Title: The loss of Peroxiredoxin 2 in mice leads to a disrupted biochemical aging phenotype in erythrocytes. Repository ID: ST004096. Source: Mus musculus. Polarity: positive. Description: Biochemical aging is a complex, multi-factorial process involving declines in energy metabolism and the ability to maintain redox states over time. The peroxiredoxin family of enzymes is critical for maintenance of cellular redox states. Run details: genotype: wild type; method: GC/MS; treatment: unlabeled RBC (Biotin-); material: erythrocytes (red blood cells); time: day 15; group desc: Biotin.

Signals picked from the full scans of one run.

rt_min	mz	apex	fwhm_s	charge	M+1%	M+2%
7.88	188.6	6.6e4	1	-	-	-
7.88	117.1	6.6e4	2	-	-	-
7.89	281.1	1.0e5	5	-	-	-
7.90	76.4	9.3e4	2	-	-	-
7.90	281.3	8.7e4	3	-	-	-
7.91	299.3	6.1e4	2	-	-	-
7.93	188.1	9.9e4	1	-	-	-
7.94	133.1	8.9e4	4	-	-	-
7.94	132.6	7.2e4	1	-	-	-
7.95	70.1	6.5e4	2	-	-	-
7.96	76.5	7.4e4	1	-	-	-
8.00	191.4	7.1e4	3	-	-	-
8.02	66.2	6.0e4	2	-	-	-
8.02	115.1	6.0e4	1	-	-	-
8.05	117.0	6.3e4	1	-	-	-
8.05	209.1	1.1e5	1	-	-	-
8.06	191.1	8.5e4	5	-	-	-
8.06	299.2	6.3e4	2	-	-	-
8.07	146.3	1.2e5	2	-	-	-
8.07	208.1	2.3e5	2	-	-	-
8.07	76.2	1.6e5	2	-	-	-
8.07	59.1	1.2e5	1	-	-	-
8.07	103.0	1.2e5	1	-	-	-
8.07	298.2	1.1e5	1	-	-	-
8.07	178.1	8.9e4	1	-	-	-
8.07	151.1	8.5e4	1	-	-	-
8.07	153.2	7.7e4	1	-	-	-
8.07	71.0	7.2e4	2	-	-	-
8.07	192.0	6.5e4	3	-	-	-
8.07	89.3	6.2e4	1	-	-	-
8.08	180.1	2.6e5	1	1	17	-
8.08	193.8	2.0e5	2	-	-	-
8.08	192.9	2.0e5	1	-	-	-
8.08	104.1	1.2e5	1	-	-	-
8.08	91.0	9.7e4	2	-	-	-
8.08	130.8	9.5e4	2	-	-	-
8.08	144.9	7.6e4	1	-	-	-
8.08	122.2	7.3e4	1	-	-	-
8.08	135.0	6.5e4	2	-	-	-
8.08	179.2	6.2e4	2	-	-	-
8.08	267.4	6.0e4	2	-	-	-
8.08	58.1	1.2e5	1	-	-	-
8.08	145.6	6.8e4	1	-	-	-
8.11	230.7	2.5e5	2	-	-	-
8.11	163.1	6.0e4	1	-	-	-
8.12	130.1	2.2e5	2	-	-	-
8.12	216.2	2.1e5	1	-	-	-
8.12	217.2	1.6e5	1	-	-	-
8.12	131.2	1.6e5	2	-	-	-
8.12	59.1	1.5e5	1	-	-	-
8.12	204.2	1.5e5	1	-	-	-
8.12	149.1	1.4e5	1	-	-	-
8.12	132.1	1.4e5	1	-	-	-
8.12	70.1	1.4e5	1	-	-	-
8.12	145.3	1.3e5	1	-	-	-
8.12	206.5	1.2e5	1	-	-	-
8.12	203.1	1.1e5	1	-	-	-
8.12	84.2	9.0e4	2	-	-	-
8.12	174.2	8.7e4	1	-	-	-
8.12	99.1	7.7e4	1	-	-	-
8.12	228.9	7.7e4	1	-	-	-
8.12	142.2	7.4e4	1	-	-	-
8.12	143.0	7.3e4	2	-	-	-
8.12	134.0	7.1e4	1	-	-	-
8.12	57.2	7.0e4	1	-	-	-
8.12	163.3	7.0e4	2	-	-	-
8.12	205.2	6.2e4	1	-	-	-
8.12	65.8	6.2e4	1	-	-	-
8.12	133.1	2.5e5	1	-	-	-
8.12	115.1	1.0e5	1	-	-	-
8.12	61.1	6.9e4	1	-	-	-
8.12	187.1	6.4e4	2	-	-	-
8.12	116.2	6.3e4	2	-	-	-
8.13	176.1	1.2e5	1	-	-	-
8.13	128.2	7.7e4	2	-	-	-
8.15	148.1	2.6e5	1	-	-	-
8.15	146.3	2.0e5	2	-	-	-
8.15	131.1	1.7e5	1	-	-	-
8.15	58.1	1.2e5	2	-	-	-
8.15	154.1	1.1e5	2	-	-	-
8.15	71.5	1.8e5	1	-	-	-
8.15	59.1	1.0e5	2	-	-	-
8.15	259.2	1.0e5	1	-	-	-
8.15	86.2	8.6e4	2	-	-	-
8.15	55.1	6.6e4	2	-	-	-
8.15	229.2	9.6e4	2	-	-	-
8.15	153.6	6.9e4	2	-	-	-
8.15	121.6	6.4e4	2	-	-	-
8.16	140.0	9.2e4	2	-	-	-
8.18	71.9	6.4e4	4	-	-	-
8.18	76.8	6.6e4	1	-	-	-
8.19	117.0	6.9e4	2	-	-	-
8.20	206.6	1.2e5	3	-	-	-
8.22	314.2	1.4e5	2	1	27	-
8.22	68.8	7.9e4	2	-	-	-
8.22	84.2	6.9e4	2	-	-	-
8.25	192.2	8.4e4	2	-	-	-
8.25	77.0	1.6e5	6	-	-	-
8.25	190.7	6.6e4	1	-	-	-
8.27	149.0	7.0e4	6	-	-	-
